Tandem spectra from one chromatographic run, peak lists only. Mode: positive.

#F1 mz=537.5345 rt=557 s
strong (>30%): 282.279
medium (5-30%): 281.294 299.305
weak (<5%): 254.248

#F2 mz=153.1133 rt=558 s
strong (>30%): 112.087 136.087 153.113
medium (5-30%): 110.071 111.080 111.092
weak (<5%): 101.012 107.086 109.076 109.102 112.036 117.959 126.103 135.117

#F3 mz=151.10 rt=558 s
strong (>30%): 110.072 111.079 151.098
medium (5-30%): 107.086 109.076 124.087 134.071
weak (<5%): 107.061 108.056 109.065 109.102 123.080 123.117 133.101

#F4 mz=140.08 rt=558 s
strong (>30%): 116.972 122.071 140.082
medium (5-30%): 123.092
weak (<5%): 100.063 111.092 112.087 123.055

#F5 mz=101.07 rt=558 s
strong (>30%): 101.035 101.071 101.108
weak (<5%): 100.780

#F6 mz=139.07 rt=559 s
strong (>30%): 122.072
medium (5-30%): 111.092 112.051 112.087 112.094 113.964 116.972 121.029 121.102 122.080

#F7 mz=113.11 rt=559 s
strong (>30%): 113.071 113.090 113.107
medium (5-30%): 113.060

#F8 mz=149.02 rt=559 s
strong (>30%): 122.071 149.023
medium (5-30%): 105.034 107.061 108.056 108.068 121.029 140.082
weak (<5%): 109.064 111.044 121.040 121.064 131.049 132.056

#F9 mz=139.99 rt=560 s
strong (>30%): 116.972 122.071
medium (5-30%): 123.055 123.092
weak (<5%): 100.063 111.092 112.087 126.968 139.988

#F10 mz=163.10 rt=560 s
strong (>30%): 122.071 163.097
medium (5-30%): 105.034 121.076 123.079 136.087 146.071
weak (<5%): 107.061 110.071 119.061 120.056 132.081 140.082 145.065

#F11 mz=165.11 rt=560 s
strong (>30%): 124.087 148.087 165.114
medium (5-30%): 107.061 111.080 111.092 119.086 122.071 123.066 123.092 125.095 137.096 138.102 147.081

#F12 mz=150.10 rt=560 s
strong (>30%): 150.102
medium (5-30%): 108.904 109.076 110.084 122.071 123.092 133.076
weak (<5%): 100.883 107.061 123.075 135.080

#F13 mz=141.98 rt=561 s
strong (>30%): 100.051 118.967
medium (5-30%): 100.087 100.957 113.964 125.107
weak (<5%): 101.035 101.071 111.092 112.087 113.108 124.087 125.071 141.983

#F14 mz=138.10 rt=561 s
strong (>30%): 121.076 138.102
medium (5-30%): 111.092
weak (<5%): 105.045 109.076 110.072 120.056 123.068 123.080

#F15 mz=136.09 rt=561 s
strong (>30%): 136.087
medium (5-30%): 109.076 119.060
weak (<5%): 107.061 108.056 109.011

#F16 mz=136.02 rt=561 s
strong (>30%): 136.021
medium (5-30%): 109.076 119.060
weak (<5%): 107.060 109.010 121.064

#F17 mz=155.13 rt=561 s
strong (>30%): 114.103 138.102 155.129
medium (5-30%): 109.076 109.101 112.087 113.964 131.974 137.096
weak (<5%): 111.067 111.092 112.050 113.083 127.088

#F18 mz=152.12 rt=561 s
strong (>30%): 100.014 111.092 115.964 133.974 152.118
medium (5-30%): 109.076 110.072 111.021 111.079 112.083 116.972 135.091 138.980
weak (<5%): 124.088

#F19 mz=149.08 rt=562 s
strong (>30%): 122.071 149.082
medium (5-30%): 105.034 107.061 108.056 108.069 121.029 140.082
weak (<5%): 109.064 121.040 121.101 131.049 132.055

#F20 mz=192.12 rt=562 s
strong (>30%): 109.076 110.072 111.079 112.087 150.103 151.098 152.105 175.097
medium (5-30%): 119.049 124.087 134.071 136.088 149.082 165.113

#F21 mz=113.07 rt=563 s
strong (>30%): 113.071 113.091 113.107
medium (5-30%): 113.060 113.084

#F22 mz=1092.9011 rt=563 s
strong (>30%): 213.006 229.001 601.485 769.674
medium (5-30%): 171.013 197.011 214.985 232.997 247.010 254.961 267.090 281.105 283.083 325.077

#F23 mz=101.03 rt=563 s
strong (>30%): 101.035 101.071
medium (5-30%): 101.108

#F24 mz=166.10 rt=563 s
strong (>30%): 124.087 166.097
medium (5-30%): 115.964 125.071 142.967 148.112
weak (<5%): 109.076 111.092 116.972 120.056 123.092 125.082 125.090 151.075

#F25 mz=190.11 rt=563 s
strong (>30%): 149.023 149.082 150.090 167.007 190.109
medium (5-30%): 107.061 108.056 110.072 122.071 148.087 148.996 163.098 173.082
weak (<5%): 111.079

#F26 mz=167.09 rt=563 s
strong (>30%): 125.082 150.102
medium (5-30%): 109.076 124.087 126.102 167.092
weak (<5%): 107.086 110.072 110.084 111.092 112.087 138.102 149.023 149.095

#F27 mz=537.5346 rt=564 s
strong (>30%): 282.279
medium (5-30%): 281.295 299.305

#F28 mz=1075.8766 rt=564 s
strong (>30%): 171.013 213.006 214.986 229.001 247.012 601.485
medium (5-30%): 197.011 254.962 267.089 281.105 283.084 325.076 433.297 769.673

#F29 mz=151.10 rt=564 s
strong (>30%): 110.072 111.079 151.098
medium (5-30%): 107.086 109.076 124.087 134.071
weak (<5%): 105.070 107.061 109.065 109.101 113.964 123.080 133.101

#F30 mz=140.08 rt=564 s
strong (>30%): 116.972 122.071 140.082
medium (5-30%): 123.092
weak (<5%): 100.064 111.092 112.087 123.056 126.968

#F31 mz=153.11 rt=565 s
strong (>30%): 112.087 153.113
medium (5-30%): 110.071 111.092 136.087
weak (<5%): 101.011 109.076 109.101 111.080 112.036 117.960 125.060 126.102 135.117

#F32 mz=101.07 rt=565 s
strong (>30%): 101.035 101.071 101.108

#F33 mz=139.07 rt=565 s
strong (>30%): 116.972 121.029 122.071
medium (5-30%): 111.081 111.092 112.087 113.964 115.964 121.101 122.080 122.096

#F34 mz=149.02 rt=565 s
strong (>30%): 122.071 149.023
medium (5-30%): 105.034 107.061 108.056 108.068 121.028 140.082
weak (<5%): 109.064 121.065 121.101 131.049 132.055 143.979

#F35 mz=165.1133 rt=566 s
strong (>30%): 124.087 148.087 165.113
medium (5-30%): 107.061 111.079 111.092 121.076 122.071 123.067 123.092 124.051 125.095 137.096 138.102

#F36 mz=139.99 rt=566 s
strong (>30%): 116.972 122.071
medium (5-30%): 123.055 123.092
weak (<5%): 100.063 111.092 112.087 139.987

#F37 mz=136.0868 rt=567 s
strong (>30%): 136.087
medium (5-30%): 109.076 119.060
weak (<5%): 107.061 109.011 121.063 121.089

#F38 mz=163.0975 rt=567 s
strong (>30%): 122.071 163.098
medium (5-30%): 105.034 121.076 123.079 136.087 146.071
weak (<5%): 107.061 108.056 109.076 110.071 120.056 140.082 145.065

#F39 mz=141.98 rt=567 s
strong (>30%): 100.051 118.967
medium (5-30%): 100.087 100.957 101.071 113.964 125.107
weak (<5%): 109.040 111.091 112.087 113.107 124.087 125.071 131.974

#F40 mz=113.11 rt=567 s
strong (>30%): 113.071 113.090 113.107
medium (5-30%): 113.060 113.084

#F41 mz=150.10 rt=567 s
strong (>30%): 150.102
medium (5-30%): 108.904 109.076 110.084 123.092 133.076
weak (<5%): 106.037 107.061 109.040 122.071 123.075

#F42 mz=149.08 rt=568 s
strong (>30%): 122.071 149.082
medium (5-30%): 105.034 107.061 108.056 108.068 121.029 140.082
weak (<5%): 109.064 111.044 121.101 121.966 131.049 132.056

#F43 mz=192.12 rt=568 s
strong (>30%): 109.076 110.071 111.079 112.087 151.098 152.105 175.098
medium (5-30%): 124.087 133.076 134.071 136.087 138.103 149.082 150.103

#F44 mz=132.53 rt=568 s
strong (>30%): 117.960
medium (5-30%): 105.070 112.036 113.964 115.964 116.972 118.968
weak (<5%): 100.014 100.022 100.957 112.018 115.086

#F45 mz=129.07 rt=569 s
strong (>30%): 112.095
medium (5-30%): 111.092
weak (<5%): 101.071 108.977 111.080

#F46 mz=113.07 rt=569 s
strong (>30%): 113.071 113.090 113.107
medium (5-30%): 113.060 113.084

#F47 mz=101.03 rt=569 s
strong (>30%): 101.035 101.071
medium (5-30%): 101.108

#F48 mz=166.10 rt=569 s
strong (>30%): 124.087 166.097
medium (5-30%): 115.964 125.071 142.967 148.112
weak (<5%): 107.060 111.092 120.055 123.092 125.081 125.090 148.087 151.075

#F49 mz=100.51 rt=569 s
strong (>30%): 100.076
medium (5-30%): 100.051 100.112
weak (<5%): 100.040

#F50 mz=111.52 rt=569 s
strong (>30%): 111.092
weak (<5%): 110.072 111.068

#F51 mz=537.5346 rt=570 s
strong (>30%): 282.279
medium (5-30%): 281.295 299.305
weak (<5%): 254.247

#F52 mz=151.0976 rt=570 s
strong (>30%): 110.072 111.079 151.098
medium (5-30%): 107.086 109.076 124.087 134.071
weak (<5%): 105.070 107.061 109.065 109.101 122.072 123.080 123.117

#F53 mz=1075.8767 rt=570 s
strong (>30%): 213.006 214.986 229.001 247.011 601.485
medium (5-30%): 171.014 197.012 232.996 254.962 254.999 281.105 283.084 325.077 769.675

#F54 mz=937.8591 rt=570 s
strong (>30%): 213.006 214.985 229.001
medium (5-30%): 197.012 198.991 230.980 232.996 247.011 435.275 937.860
weak (<5%): 210.990 216.145 248.991 905.632

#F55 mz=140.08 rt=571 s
strong (>30%): 116.972 122.071 140.082
medium (5-30%): 123.092
weak (<5%): 111.092 123.055

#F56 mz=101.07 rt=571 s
strong (>30%): 101.035 101.071 101.108

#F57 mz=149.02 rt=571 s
strong (>30%): 122.071 149.023
medium (5-30%): 105.034 107.061 108.056 108.068 121.029 140.082
weak (<5%): 109.064 121.064 121.101 131.050 132.056

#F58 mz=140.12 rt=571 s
strong (>30%): 116.972 122.071
medium (5-30%): 123.055 123.092 140.118
weak (<5%): 100.063 111.092 112.087 113.108 126.968

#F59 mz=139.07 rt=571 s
strong (>30%): 116.972 121.028 122.071
medium (5-30%): 111.092 112.050 112.087 113.964 121.101 122.079 122.096 124.099

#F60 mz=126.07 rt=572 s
strong (>30%): 109.076
medium (5-30%): 126.066
weak (<5%): 102.956 111.079 112.064

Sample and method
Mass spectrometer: qExactive
Run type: blank
Method: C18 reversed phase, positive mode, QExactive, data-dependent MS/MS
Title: Fermentation Festival Samples GNPS
